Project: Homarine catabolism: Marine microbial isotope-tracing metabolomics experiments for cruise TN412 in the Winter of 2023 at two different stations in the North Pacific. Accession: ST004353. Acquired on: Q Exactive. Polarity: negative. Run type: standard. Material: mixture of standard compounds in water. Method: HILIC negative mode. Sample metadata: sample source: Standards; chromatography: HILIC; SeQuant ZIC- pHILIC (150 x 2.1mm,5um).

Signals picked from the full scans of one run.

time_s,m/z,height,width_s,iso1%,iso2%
932,76.987,1.4e5,6,-,-
932,88.987,4.5e4,13,-,-
933,117.020,6.1e4,7,-,-
933,199.062,4.0e4,9,-,-
934,149.962,4.3e4,24,-,-
935,207.953,4.7e4,29,-,-
936,96.959,3.3e5,24,-,-
936,135.944,1.9e5,68,-,-
940,272.924,5.9e4,26,-,-
940,61.004,4.0e4,9,-,-
942,205.073,5.2e4,11,-,-
942,122.071,4.2e4,9,-,-
945,202.073,1.3e5,6,-,-
945,193.073,5.9e4,10,-,-
945,154.061,5.5e4,9,-,-
945,87.019,4.8e4,18,-,-
945,89.023,4.3e4,49,-,-
945,176.082,4.2e4,9,-,-
945,200.057,4.3e4,9,-,-
946,84.027,6.2e4,10,-,-
946,76.003,5.5e4,10,-,-
946,149.054,5.1e4,6,-,-
946,204.089,4.8e4,12,-,-
946,211.912,4.4e4,19,-,-
947,87.044,2.1e5,295,-,-
947,61.036,6.6e4,35,-,-
947,157.011,4.8e4,10,-,-
947,71.013,4.0e4,15,-,-
951,61.027,6.8e4,46,-,-
952,188.954,4.0e4,12,-,-
952,214.933,4.0e4,26,-,-
953,166.965,1.7e5,12,-,-
953,93.972,6.0e4,14,-,-
955,148.112,4.2e4,24,-,-
956,61.001,2.1e5,6,-,-
956,212.017,4.3e4,136,-,-
957,122.035,3.0e5,11,-,-
957,117.018,6.5e4,17,-,-
958,129.091,6.3e4,102,-,-
958,255.100,4.8e4,23,-,-
958,263.912,5.0e4,43,-,-
959,61.036,6.9e4,102,-,-
959,165.041,4.2e4,15,-,-
960,199.073,5.2e4,5,-,-
960,107.049,4.2e4,33,-,-
961,148.961,3.2e5,57,-,-
962,199.062,4.9e4,41,-,-
962,101.034,4.2e4,28,-,-
962,185.046,3.9e4,12,-,-
963,117.020,7.2e4,15,-,-
964,154.061,4.8e4,32,-,-
965,76.987,1.4e5,13,-,-
966,121.028,1.3e5,60,-,-
966,143.035,5.1e4,11,-,-
966,80.916,4.5e4,23,-,-
966,82.960,4.3e4,6,-,-
967,72.008,6.4e4,45,-,-
967,132.019,5.5e4,40,-,-
967,117.928,4.2e4,19,-,-
967,188.954,4.1e4,16,-,-
967,115.050,4.1e4,9,-,-
968,157.011,4.3e4,18,-,-
970,263.912,7.8e4,7,-,-
970,237.871,6.6e4,14,-,-
970,239.871,5.3e4,8,-,-
970,193.973,4.4e4,64,-,-
971,211.073,5.8e4,27,-,-
971,73.016,5.4e4,4,-,-
971,180.958,4.6e4,21,-,-
971,220.944,4.3e4,14,-,-
971,61.004,4.1e4,7,-,-
971,171.138,4.0e4,14,-,-
972,76.987,2.2e5,3,-,-
972,121.059,4.7e4,14,-,-
972,134.046,4.1e4,34,-,-
973,240.871,9.1e4,19,-,-
973,100.003,5.0e4,30,-,-
974,61.027,7.9e4,31,-,-
974,238.870,6.1e4,18,-,-
974,234.872,6.0e4,15,-,-
975,93.008,2.8e5,34,-,-
975,137.035,1.6e5,19,-,-
975,104.024,1.3e5,7,-,-
975,152.046,1.2e5,18,-,-
975,98.035,9.7e4,19,-,-
975,159.030,6.4e4,41,-,-
975,115.014,5.4e4,29,-,-
975,230.105,4.8e4,17,-,-
975,243.100,4.6e4,6,-,-
975,176.046,4.4e4,37,-,-
975,116.034,4.2e4,6,-,-
975,87.019,4.1e4,34,-,-
975,115.050,4.1e4,11,-,-
975,170.047,4.0e4,16,-,-
976,61.115,1.5e5,19,-,-
976,214.082,1.4e5,16,-,-
976,108.056,1.4e5,21,-,-
976,117.020,9.5e4,12,-,-
976,120.019,8.7e4,36,-,-
976,137.046,8.1e4,19,-,-
976,138.030,8.0e4,20,-,-
976,200.057,5.8e4,31,-,-
976,164.065,5.0e4,19,-,-
976,176.082,4.9e4,44,-,-
976,93.045,4.8e4,12,-,-
976,185.046,4.6e4,16,-,-
976,167.057,4.5e4,23,-,-
976,207.088,4.2e4,6,-,-
977,169.051,5.7e4,28,-,-
979,76.987,1.8e5,4,-,-
979,149.054,4.4e4,25,-,-
979,199.073,4.2e4,46,-,-
979,108.044,4.0e4,18,-,-
980,76.003,9.8e4,28,-,-
980,148.062,5.1e4,56,-,-
980,137.054,4.4e4,21,-,-
980,149.035,4.1e4,29,-,-
981,116.024,1.7e5,27,-,-
981,129.030,4.5e4,43,-,-
981,182.046,3.9e4,12,-,-
982,133.984,1.9e5,232,-,-
982,180.077,4.7e4,19,-,-
982,176.057,4.7e4,29,-,-
983,115.075,1.8e5,284,-,-
983,84.044,4.8e4,27,-,-
983,72.992,4.1e4,55,-,-
984,108.019,2.9e5,19,-,-
984,186.078,2.3e5,33,-,-
984,69.008,1.9e5,19,-,-
984,67.029,1.7e5,19,-,-
984,134.071,1.4e5,18,-,-
984,61.004,5.4e4,11,-,-
984,188.094,5.0e4,9,-,-
984,80.916,4.2e4,16,-,-
984,86.024,2.7e5,37,-,-
984,116.024,1.7e5,7,-,-
984,94.004,8.7e4,9,-,-
984,158.046,8.7e4,20,-,-
984,160.062,7.5e4,20,-,-
984,73.016,6.2e4,24,-,-
984,147.055,5.5e4,38,-,-
984,101.035,3.9e4,30,-,-
985,215.009,9.3e4,9,-,-
985,135.019,5.8e4,9,-,-
985,71.013,5.6e4,54,-,-
985,149.962,5.2e4,50,-,-
985,85.040,3.9e4,27,-,-
987,61.001,3.4e5,10,-,-
987,237.124,5.3e4,72,-,-
987,135.982,4.9e4,31,-,-
988,192.972,1.4e5,216,-,-
989,97.003,4.9e4,43,-,-
994,117.019,7.2e4,8,-,-
994,256.947,6.6e4,66,-,-
995,212.236,4.1e4,6,-,-
996,61.017,2.3e5,9,-,-
999,61.004,5.5e4,19,-,-
1000,264.412,4.1e4,6,-,-
1002,173.977,4.0e4,16,-,-
1003,166.952,4.3e4,47,-,-
1003,61.005,4.1e4,7,-,-
1005,132.019,4.1e4,10,-,-
1005,162.030,3.9e4,16,-,-
1006,76.987,2.9e5,4,-,-
1006,126.030,4.9e4,29,-,-
1006,159.030,4.4e4,14,-,-
1007,249.146,6.2e4,16,-,-
1008,187.145,8.2e4,17,-,-
1008,176.057,4.0e4,18,-,-
1008,243.100,3.9e4,32,-,-
1009,128.071,8.8e4,15,-,-
1010,238.949,4.5e4,5,-,-
1011,157.011,4.0e4,10,-,-
1012,141.030,4.0e4,15,-,-
1013,97.003,4.1e4,12,-,-
1016,61.001,3.2e5,6,-,-
1016,61.027,6.5e4,19,-,-
1016,237.124,5.1e4,17,-,-
1016,132.039,4.0e4,7,-,-
1017,117.019,6.2e4,22,-,-
1017,96.044,4.1e4,6,-,-
1017,188.094,3.9e4,16,-,-
1019,151.039,4.0e4,9,-,-
1020,220.945,4.1e4,14,-,-
1020,180.958,4.7e4,16,-,-
1020,149.054,4.1e4,28,-,-
1021,154.061,5.3e4,28,-,-
1021,115.014,4.1e4,19,-,-
1022,177.041,4.1e4,7,-,-
1027,263.912,5.8e4,58,-,-
1029,76.987,1.9e5,6,-,-
1029,112.984,4.3e4,22,-,-
1030,101.023,1.7e5,365,-,-
1031,132.019,5.9e4,6,-,-
1031,108.044,5.6e4,8,-,-
1031,159.030,5.1e4,9,-,-
1031,264.912,4.2e4,17,-,-
1031,131.043,4.0e4,13,-,-
1032,61.027,5.7e4,25,-,-
1032,155.036,4.9e4,9,-,-
